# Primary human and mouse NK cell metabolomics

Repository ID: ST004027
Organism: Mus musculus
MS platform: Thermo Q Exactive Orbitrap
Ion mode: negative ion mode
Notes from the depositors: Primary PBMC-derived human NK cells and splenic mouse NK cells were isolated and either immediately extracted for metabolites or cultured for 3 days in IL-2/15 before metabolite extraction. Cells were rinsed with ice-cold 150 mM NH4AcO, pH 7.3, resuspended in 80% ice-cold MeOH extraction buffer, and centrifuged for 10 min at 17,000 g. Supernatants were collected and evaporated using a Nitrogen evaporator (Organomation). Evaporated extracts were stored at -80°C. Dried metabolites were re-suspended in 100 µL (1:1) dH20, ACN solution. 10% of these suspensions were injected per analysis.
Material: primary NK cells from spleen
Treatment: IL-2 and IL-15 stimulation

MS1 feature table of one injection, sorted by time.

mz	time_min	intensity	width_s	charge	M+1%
89.023	25.00	4.3e5	85	-	-
182.956	25.00	1.3e5	58	-	-
87.044	25.04	4.6e5	37	-	-
276.932	25.04	7.7e4	176	-	-
336.898	25.04	7.1e4	151	-	-
84.008	25.11	6.4e5	118	-	-
419.011	25.11	5.9e4	97	-	-
102.063	25.38	2.0e5	178	-	-
94.980	25.50	3.6e6	25	-	-
87.044	25.50	4.7e5	16	-	-
141.923	25.50	3.9e5	14	-	-
114.935	25.50	1.7e5	143	-	-
101.060	25.54	3.7e6	46	-	-
99.005	25.57	6.3e6	44	-	-
73.028	25.61	1.5e5	32	-	-
141.923	25.69	3.7e5	23	-	-
111.019	25.69	2.8e5	19	-	-
94.980	25.77	3.4e6	30	-	-
184.967	25.77	6.2e4	51	-	-
116.933	25.80	8.0e4	150	-	-
232.924	25.80	7.8e4	14	-	-
87.044	25.84	4.6e5	21	-	-
143.034	25.88	1.8e5	163	-	-
101.060	26.04	3.6e6	35	-	-
87.044	26.04	4.7e5	78	-	-
89.023	26.07	4.0e5	67	-	-
99.005	26.11	6.0e6	30	-	-
135.944	26.19	8.1e5	16	-	-
141.923	26.19	3.7e5	23	-	-
184.968	26.50	5.6e4	16	-	-
99.005	26.54	6.2e6	28	-	-
182.955	26.54	1.2e5	94	-	-
141.923	26.61	3.6e5	23	-	-
135.944	26.73	6.6e5	34	-	-
84.008	26.77	6.5e5	44	-	-
99.005	26.92	6.3e6	9	-	-
111.019	26.92	2.7e5	28	-	-
184.967	26.92	6.2e4	35	-	-
141.923	27.00	3.3e5	32	-	-
84.008	27.30	6.1e5	25	-	-
135.944	27.30	5.6e5	25	-	-
111.019	27.30	2.5e5	48	-	-
141.923	27.38	3.0e5	30	-	-
182.956	27.38	1.1e5	101	-	-
122.993	27.41	9.8e5	206	-	-
101.060	27.49	3.3e6	23	-	-
87.044	27.49	4.2e5	39	-	-
184.967	27.64	6.1e4	50	-	-
135.944	27.72	5.8e5	16	-	-
143.034	27.75	1.3e5	37	-	-
99.005	27.80	5.9e6	41	-	-
